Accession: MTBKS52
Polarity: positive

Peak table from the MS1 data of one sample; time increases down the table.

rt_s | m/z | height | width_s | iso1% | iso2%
279 | 137.067 | 2.1e1 | 4 | - | -
279 | 312.130 | 2.0e1 | 4 | - | -
279 | 404.155 | 6.1e0 | 3 | - | -
280 | 759.220 | 2.0e1 | 4 | - | -
281 | 289.989 | 1.6e1 | 3 | - | -
282 | 165.060 | 2.0e1 | 4 | - | -
284 | 186.972 | 2.7e1 | 10 | - | -
284 | 130.972 | 3.7e1 | 24 | - | -
284 | 201.017 | 2.5e1 | 4 | - | -
285 | 184.990 | 9.1e0 | 4 | - | -
285 | 100.014 | 5.1e0 | 6 | - | -
286 | 165.985 | 4.1e0 | 5 | - | -
287 | 110.022 | 1.6e1 | 10 | - | -
287 | 107.078 | 5.1e0 | 4 | - | -
288 | 595.180 | 2.8e1 | 3 | - | -
288 | 117.937 | 4.1e0 | 4 | - | -
288 | 182.991 | 2.1e1 | 11 | - | -
288 | 130.010 | 4.1e0 | 6 | - | -
289 | 128.959 | 3.8e1 | 8 | - | -
289 | 112.019 | 1.8e1 | 5 | - | -
289 | 100.511 | 9.8e0 | 4 | - | -
289 | 149.957 | 6.1e0 | 5 | - | -
289 | 142.964 | 9.2e0 | 6 | - | -
289 | 113.018 | 5.1e0 | 3 | - | -
290 | 156.000 | 5.5e0 | 4 | - | -
290 | 111.024 | 2.8e1 | 10 | - | -
290 | 758.041 | 8.1e0 | 5 | - | -
290 | 159.969 | 6.1e0 | 8 | - | -
291 | 428.079 | 3.2e1 | 2 | - | -
291 | 823.209 | 2.8e1 | 5 | - | -
291 | 795.163 | 2.3e1 | 4 | - | -
291 | 1656.388 | 1.1e1 | 3 | - | -
291 | 111.992 | 1.1e1 | 5 | - | -
291 | 139.992 | 7.1e0 | 4 | - | -
291 | 854.141 | 3.9e1 | 4 | - | -
291 | 763.184 | 1.7e1 | 3 | - | -
291 | 1572.453 | 1.4e1 | 3 | - | -
291 | 1597.332 | 1.1e1 | 4 | - | -
291 | 1603.507 | 5.1e0 | 4 | - | -
292 | 782.675 | 1.4e1 | 2 | - | -
